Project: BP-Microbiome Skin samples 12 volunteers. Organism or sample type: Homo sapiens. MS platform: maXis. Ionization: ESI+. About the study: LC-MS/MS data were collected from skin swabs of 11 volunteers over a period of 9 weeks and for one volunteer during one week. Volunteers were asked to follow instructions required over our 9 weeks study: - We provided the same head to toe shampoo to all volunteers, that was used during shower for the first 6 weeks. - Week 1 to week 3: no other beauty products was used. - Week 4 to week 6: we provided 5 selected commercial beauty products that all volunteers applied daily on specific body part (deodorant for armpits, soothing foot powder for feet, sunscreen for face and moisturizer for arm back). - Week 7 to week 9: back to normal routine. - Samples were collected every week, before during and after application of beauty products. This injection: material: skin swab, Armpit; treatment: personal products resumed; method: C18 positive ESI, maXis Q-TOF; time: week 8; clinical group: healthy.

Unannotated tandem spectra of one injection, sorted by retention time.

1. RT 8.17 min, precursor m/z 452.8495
	m/z=81.0296; intensity=15
	m/z=101.0956; intensity=16
	m/z=115.1115; intensity=79
	m/z=117.0908; intensity=37
	m/z=173.1526; intensity=100
	m/z=175.1332; intensity=27
	m/z=214.1526; intensity=23
	m/z=231.1940; intensity=28
	m/z=233.1732; intensity=28
	m/z=289.2390; intensity=18

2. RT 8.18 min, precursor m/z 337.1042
	m/z=152.0984; intensity=22
	m/z=170.1534; intensity=18
	m/z=184.8843; intensity=11
	m/z=185.8912; intensity=32
	m/z=196.8794; intensity=24
	m/z=237.1457; intensity=19
	m/z=252.8727; intensity=18
	m/z=296.1464; intensity=30
	m/z=335.1539; intensity=16
	m/z=337.1044; intensity=100

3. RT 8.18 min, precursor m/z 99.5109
	m/z=97.0055; intensity=90
	m/z=99.5097; intensity=100

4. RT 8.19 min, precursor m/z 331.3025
	m/z=95.0206; intensity=46
	m/z=107.0688; intensity=36
	m/z=113.0769; intensity=49
	m/z=118.9648; intensity=49
	m/z=137.0569; intensity=51
	m/z=149.0610; intensity=54
	m/z=218.8632; intensity=50
	m/z=295.0800; intensity=42
	m/z=308.8972; intensity=44
	m/z=331.3001; intensity=100

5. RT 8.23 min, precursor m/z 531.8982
	m/z=115.0727; intensity=27
	m/z=117.0913; intensity=44
	m/z=132.9846; intensity=30
	m/z=157.1192; intensity=100
	m/z=158.1268; intensity=29
	m/z=175.1343; intensity=29
	m/z=264.1999; intensity=40
	m/z=313.7410; intensity=42
	m/z=315.2216; intensity=32
	m/z=529.4058; intensity=44

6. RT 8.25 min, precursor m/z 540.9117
	m/z=81.0304; intensity=63
	m/z=117.0877; intensity=73
	m/z=157.1239; intensity=92
	m/z=158.1243; intensity=100
	m/z=177.1209; intensity=59
	m/z=206.1403; intensity=74
	m/z=291.2273; intensity=60
	m/z=293.2074; intensity=72
	m/z=331.2460; intensity=60
	m/z=534.3813; intensity=76

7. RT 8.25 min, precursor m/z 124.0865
	m/z=123.0959; intensity=26
	m/z=124.0328; intensity=21
	m/z=124.0862; intensity=100
	m/z=124.1103; intensity=24

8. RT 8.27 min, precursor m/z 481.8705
	m/z=115.1132; intensity=26
	m/z=117.0904; intensity=65
	m/z=173.1525; intensity=71
	m/z=174.1547; intensity=32
	m/z=175.1323; intensity=38
	m/z=214.1598; intensity=19
	m/z=239.1493; intensity=23
	m/z=291.2273; intensity=28
	m/z=463.3970; intensity=100
	m/z=464.4027; intensity=29

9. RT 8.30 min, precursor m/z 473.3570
	m/z=115.0749; intensity=34
	m/z=115.1134; intensity=53
	m/z=117.0021; intensity=25
	m/z=117.0915; intensity=100
	m/z=166.1323; intensity=30
	m/z=171.0103; intensity=27
	m/z=173.1551; intensity=88
	m/z=175.1339; intensity=67
	m/z=233.1774; intensity=56
	m/z=280.9091; intensity=29

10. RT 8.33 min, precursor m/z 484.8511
	m/z=81.0301; intensity=19
	m/z=115.1116; intensity=87
	m/z=116.1144; intensity=19
	m/z=117.0905; intensity=79
	m/z=173.1530; intensity=100
	m/z=174.1578; intensity=28
	m/z=175.1326; intensity=38
	m/z=185.1332; intensity=27
	m/z=214.1545; intensity=25
	m/z=231.1960; intensity=20

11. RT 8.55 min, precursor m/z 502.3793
	m/z=99.0803; intensity=15
	m/z=101.0939; intensity=24
	m/z=115.1115; intensity=68
	m/z=117.0913; intensity=100
	m/z=157.1237; intensity=19
	m/z=173.1556; intensity=33
	m/z=174.1558; intensity=23
	m/z=175.1333; intensity=60
	m/z=177.1448; intensity=12
	m/z=233.1767; intensity=54

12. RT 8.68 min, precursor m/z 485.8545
	m/z=102.0685; intensity=47
	m/z=133.0854; intensity=100
	m/z=221.1347; intensity=50
	m/z=340.2087; intensity=58
	m/z=351.1969; intensity=39
	m/z=351.7079; intensity=69
	m/z=474.8681; intensity=43
	m/z=475.3581; intensity=41
	m/z=477.3412; intensity=46
	m/z=481.2624; intensity=49

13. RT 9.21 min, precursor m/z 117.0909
	m/z=76.0419; intensity=100

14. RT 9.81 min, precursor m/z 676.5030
	m/z=101.0987; intensity=45
	m/z=115.1107; intensity=37
	m/z=117.0909; intensity=100
	m/z=173.1536; intensity=69
	m/z=175.1329; intensity=33
	m/z=176.1328; intensity=25
	m/z=233.1839; intensity=31
	m/z=291.2222; intensity=26
	m/z=307.7488; intensity=35
	m/z=488.8533; intensity=24

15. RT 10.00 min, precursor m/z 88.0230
	m/z=76.5158; intensity=100
	m/z=88.0209; intensity=78
